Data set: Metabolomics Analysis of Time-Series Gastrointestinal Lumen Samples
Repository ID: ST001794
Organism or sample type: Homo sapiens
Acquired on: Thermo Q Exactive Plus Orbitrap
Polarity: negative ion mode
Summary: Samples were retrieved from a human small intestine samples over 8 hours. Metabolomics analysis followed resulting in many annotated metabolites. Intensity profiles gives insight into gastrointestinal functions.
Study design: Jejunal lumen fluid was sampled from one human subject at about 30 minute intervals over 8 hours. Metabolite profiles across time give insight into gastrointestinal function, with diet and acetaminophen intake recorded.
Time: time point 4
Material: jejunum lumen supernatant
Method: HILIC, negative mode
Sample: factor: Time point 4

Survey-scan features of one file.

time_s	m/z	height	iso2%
82	229.143	8.8e4	-
82	233.044	8.4e4	-
83	179.033	2.4e5	-
83	227.091	1.5e5	-
83	299.918	1.4e5	-
83	221.044	2.1e5	-
83	284.222	1.0e5	-
83	303.017	9.0e4	-
84	212.001	5.1e5	5
84	215.018	2.5e5	-
84	129.017	1.4e5	-
84	127.038	1.3e5	-
84	577.064	1.1e5	-
84	115.038	9.9e4	-
84	132.866	4.2e5	-
84	372.111	3.5e5	-
84	134.893	3.3e5	-
84	535.308	2.5e5	-
84	261.024	1.1e5	-
84	287.001	2.5e5	-
84	65.013	2.0e5	-
84	103.758	1.9e5	-
84	164.034	9.3e4	-
84	103.760	9.3e4	-
85	153.867	1.5e5	-
85	245.000	1.4e5	-
85	155.864	1.1e5	-
85	335.075	1.1e5	-
85	242.175	6.1e5	-
85	132.866	5.6e5	-
85	134.893	4.4e5	-
85	71.012	4.3e5	-
85	236.004	4.0e5	-
85	101.932	3.9e5	-
85	506.041	2.8e5	-
85	300.920	2.4e5	-
85	83.012	2.3e5	-
85	215.128	1.9e5	-
85	193.049	1.9e5	-
85	409.058	1.6e5	-
85	136.861	1.5e5	-
85	489.015	1.5e5	-
85	136.890	1.4e5	-
85	534.072	1.4e5	-
85	270.991	1.3e5	-
85	147.028	1.3e5	-
85	175.023	1.3e5	-
85	73.028	1.2e5	-
85	457.152	9.4e4	-
86	403.032	6.2e5	3
86	241.975	5.9e5	-
86	368.079	3.9e5	-
86	320.991	3.7e5	-
86	369.173	3.1e5	-
86	84.007	1.7e5	-
86	195.809	1.5e5	-
86	370.095	1.2e5	-
86	112.984	6.5e5	-
86	185.044	5.7e5	-
86	321.027	2.4e5	-
86	154.997	2.0e5	-
86	197.806	1.9e5	-
86	431.136	1.4e5	-
86	140.984	8.7e4	-
87	205.016	2.5e5	-
87	447.058	1.1e5	-
87	275.093	8.5e4	-
87	157.049	6.1e5	-
87	65.013	2.6e5	-
87	535.308	2.0e5	-
87	113.059	1.3e5	-
87	152.985	1.2e5	-
87	200.091	1.1e5	-
87	399.147	8.6e4	-
87	137.023	4.4e5	-
88	100.959	3.6e5	-
88	284.022	3.4e5	-
88	201.112	2.7e5	-
88	131.070	1.6e5	-
88	260.006	1.5e5	-
88	228.159	1.2e5	-
88	439.068	1.9e5	-
88	564.083	1.0e5	-
88	220.975	9.3e4	-
88	519.025	8.6e4	-
89	171.830	1.8e5	-
89	202.016	1.5e5	-
89	518.078	1.4e5	-
89	165.018	1.1e5	-
89	267.123	1.0e5	-
89	237.076	8.6e4	-
89	393.063	6.7e5	-
89	236.006	6.2e5	-
89	169.832	3.9e5	-
89	167.835	3.3e5	-
89	199.096	2.8e5	-
90	427.178	5.5e5	-
90	455.246	5.2e5	-
90	143.033	2.1e5	-
90	218.996	1.5e5	-
90	435.058	1.3e5	-
90	291.017	1.1e5	-
90	427.214	9.7e4	-
90	211.060	9.2e4	-
90	207.028	9.1e4	-
90	503.031	3.0e5	-
90	173.080	1.8e5	-
90	139.005	1.7e5	-
90	182.044	1.6e5	-
90	188.985	1.4e5	-
90	341.032	1.3e5	-
90	197.080	9.4e4	-
91	329.232	5.5e5	-
91	177.039	4.3e5	-
91	134.863	3.4e5	-
91	99.007	2.9e5	-
91	513.287	2.8e5	-
91	154.991	2.7e5	-
91	112.998	1.9e5	-
91	115.075	1.6e5	-
91	327.216	1.6e5	-
91	159.065	1.4e5	-
91	167.010	1.2e5	-
91	495.331	1.0e5	-
91	511.272	9.2e4	-
91	493.315	8.4e4	-
91	551.303	6.5e5	-
91	399.183	3.5e5	-
91	515.303	3.0e5	-
91	72.991	2.0e5	-
91	145.013	1.8e5	-
91	234.076	1.5e5	-
91	197.002	1.5e5	-
91	111.007	1.5e5	-
91	161.025	1.5e5	-
91	223.060	1.3e5	-
91	567.298	1.1e5	-
91	511.326	9.2e4	-
92	173.008	6.2e5	-
92	200.019	2.9e5	-
92	117.018	2.5e5	-
92	85.028	2.1e5	-
92	191.018	1.4e5	-
92	75.007	1.4e5	-
92	71.012	1.1e5	-
92	160.840	1.0e5	-
92	83.012	8.9e4	-
92	187.023	5.9e5	-
92	181.049	2.5e5	-
92	211.096	1.2e5	-
92	231.030	1.2e5	-
93	263.015	2.8e5	-
93	65.013	2.7e5	-
93	295.021	2.0e5	-
93	259.045	1.7e5	-
93	98.023	8.5e4	-
94	95.023	5.4e5	4
94	175.023	3.9e5	-
94	144.922	6.0e5	-
94	116.927	4.5e5	-
94	343.058	1.4e5	33
94	99.924	1.4e5	-
94	251.040	1.2e5	-
95	112.984	4.2e5	-
95	199.027	2.1e5	-
95	188.998	8.5e4	-
95	255.821	1.1e5	-
95	127.075	8.6e4	-
96	132.866	2.7e5	-
96	84.007	2.3e5	-
96	99.924	1.7e5	-
96	113.023	1.1e5	-
96	116.927	5.0e5	-
96	160.934	2.1e5	-
96	116.919	1.6e5	11
96	92.926	1.4e5	-
96	140.984	1.0e5	-
96	257.818	1.2e5	-
96	221.901	1.2e5	-
96	94.923	9.4e4	-
98	138.054	1.9e5	-
98	117.054	3.7e5	-
99	132.866	2.6e5	-
99	82.952	3.1e5	-
99	111.043	1.0e5	-
99	192.980	4.0e5	5
99	89.023	4.0e5	-
100	244.004	1.6e5	-
100	135.043	1.0e5	-
100	97.064	9.3e4	-
100	581.239	8.9e4	-
100	84.950	3.5e5	-
100	84.007	1.5e5	-
100	199.804	9.7e4	-
100	179.033	3.2e5	-
100	101.932	3.1e5	-
100	173.080	3.1e5	-
100	101.023	2.2e5	-
100	64.747	1.4e5	-
100	99.043	1.3e5	-
100	335.076	9.4e4	-
100	143.033	8.7e4	-
101	65.013	2.4e5	-
101	222.990	2.4e5	-
101	116.024	1.2e5	-
101	73.028	8.4e4	-
102	429.048	2.3e5	-
102	111.007	1.7e5	-
102	83.023	1.5e5	-
103	252.008	3.0e5	-
103	65.013	2.6e5	-
103	145.049	1.1e5	-
103	226.995	1.7e5	-
103	503.031	3.6e5	-
103	548.088	1.4e5	7
104	101.932	2.3e5	-
104	72.991	1.5e5	-
104	258.007	2.2e5	-
104	134.893	2.1e5	-
104	423.074	1.2e5	-
104	171.028	9.6e4	-
104	129.028	1.4e5	-
104	191.000	1.4e5	-
104	504.034	8.7e4	-
105	447.058	2.1e5	-
105	71.012	3.4e5	-
105	61.987	2.3e5	-
106	116.005	8.5e4	-
106	116.927	3.3e5	-
106	269.946	1.2e5	-
106	124.990	1.2e5	-
106	281.027	1.7e5	-
106	228.943	1.8e5	-
107	65.013	2.5e5	-
107	131.022	2.0e5	-
107	272.022	1.5e5	-
107	101.932	2.3e5	-
107	165.018	1.8e5	-
108	144.922	6.3e5	-
108	116.927	3.8e5	-
108	134.893	2.9e5	-
108	65.013	2.6e5	-
108	184.060	1.7e5	-
108	71.012	3.9e5	-
108	502.083	2.3e5	-
108	479.007	2.3e5	8
108	111.007	1.8e5	-
108	457.025	1.8e5	-
108	208.975	9.9e4	-
108	99.007	3.3e5	-
108	112.986	2.7e5	-
108	266.017	2.6e5	-
108	145.012	1.2e5	-
108	208.984	8.7e4	-
109	103.038	2.6e5	-
109	251.990	2.5e5	32
109	216.014	1.9e5	-
109	121.028	1.7e5	-
109	111.007	1.5e5	-
109	257.077	1.1e5	-
110	165.018	5.8e5	-
110	103.038	5.7e5	-
110	159.065	3.1e5	-
110	101.932	3.0e5	-
111	197.021	5.2e5	35
111	143.033	1.8e5	-
111	211.082	1.5e5	-
111	207.050	1.2e5	-
111	229.034	1.0e5	-
111	175.023	9.4e4	-
112	181.049	5.0e5	-
112	89.023	4.1e5	-
112	165.018	3.8e5	-
113	383.061	9.8e4	-
113	373.032	1.8e5	32
113	116.927	4.2e5	-
113	226.995	1.6e5	-
113	137.034	3.1e5	-
113	132.866	2.9e5	-
113	160.934	1.7e5	-
113	84.007	1.7e5	-
113	259.009	1.1e5	-
114	132.866	2.9e5	-
114	84.007	1.4e5	-
114	257.818	9.5e4	-
115	116.927	4.5e5	-
115	281.138	1.9e5	-
115	335.076	1.6e5	-
115	85.028	1.6e5	-
115	293.066	1.4e5	-
115	413.162	1.3e5	-
115	255.821	1.0e5	-
115	305.032	8.7e4	-
116	98.938	1.4e5	-
116	275.011	9.3e4	-
117	193.049	1.4e5	-
118	185.044	2.1e5	-
118	65.013	2.2e5	-
119	84.007	1.7e5	-
120	132.866	3.2e5	-
120	61.987	4.8e5	-
120	129.018	3.6e5	-
120	239.030	9.2e4	-
120	447.059	4.9e5	-
120	101.932	3.4e5	-
120	142.997	1.5e5	-
120	99.007	1.1e5	-
120	243.050	1.1e5	-
120	237.060	9.3e4	-
120	199.060	1.7e5	-
121	173.044	2.0e5	-
121	173.008	1.3e5	-
121	183.051	8.4e4	-
121	209.021	6.5e5	34
122	129.018	3.0e5	-
122	65.013	2.2e5	-
123	209.067	6.2e5	-
123	171.065	1.0e5	-
124	141.018	1.3e5	-
125	187.060	8.6e4	-
125	271.165	5.0e5	-
125	286.038	2.1e5	-
125	261.136	1.8e5	33
125	201.039	9.2e4	-
125	180.037	9.5e4	-
125	227.996	6.2e5	4
125	132.866	3.1e5	-
126	129.018	3.1e5	-
126	110.974	1.3e5	-
126	131.033	1.6e5	-
126	117.054	1.5e5	-
126	191.055	1.3e5	-
126	159.028	1.3e5	-
126	221.902	1.1e5	-
126	92.926	9.8e4	-
127	101.932	3.3e5	-
127	115.002	1.5e5	-
127	171.028	5.3e5	-
127	110.974	1.7e5	-
128	116.927	4.4e5	-
128	363.107	1.7e5	-
128	129.018	4.2e5	-
129	112.984	4.3e5	-
129	132.866	3.6e5	-
129	117.054	1.9e5	-
130	84.007	2.0e5	-
130	167.835	3.0e5	-
130	171.011	2.8e5	-
130	171.830	1.8e5	-
130	112.984	3.9e5	-
130	169.832	3.4e5	-
130	243.050	1.1e5	-
130	330.074	8.9e4	43
130	117.054	1.8e5	-
130	116.919	1.4e5	-
131	132.866	4.3e5	-
131	146.964	4.8e5	-
131	340.102	2.9e5	-
131	211.060	8.5e4	-
131	145.049	1.9e5	-
132	65.013	2.7e5	-
132	357.093	1.4e5	-
132	214.879	1.2e5	-
133	145.049	5.1e5	-
133	134.893	6.5e5	-
133	61.996	3.5e5	-
133	503.031	1.8e5	6
133	400.050	1.5e5	-
133	407.279	1.1e5	-
133	236.004	8.8e4	-
133	548.088	8.4e4	-
134	221.873	6.0e5	-
134	248.921	5.6e5	-
134	210.024	5.0e5	-
134	101.023	4.0e5	-
134	515.303	1.3e5	-
134	252.008	1.1e5	-
134	101.932	3.2e5	-
134	225.869	9.3e4	-
135	101.023	4.0e5	-
135	165.039	3.5e5	-
135	119.033	1.5e5	-
135	71.012	1.1e5	-
135	65.013	2.6e5	-
135	250.891	2.6e5	-
135	186.904	1.6e5	-
135	62.984	1.4e5	-
135	442.124	1.1e5	-
137	161.912	5.5e5	-
137	159.885	1.9e5	-
137	144.922	5.7e5	-
137	248.892	5.6e5	-
137	247.891	1.0e5	-
137	223.871	4.0e5	-
137	241.898	3.0e5	-
137	240.901	2.6e5	-
137	204.931	9.0e4	-
138	65.013	2.7e5	-
138	161.883	1.1e5	-
139	134.893	6.3e5	-
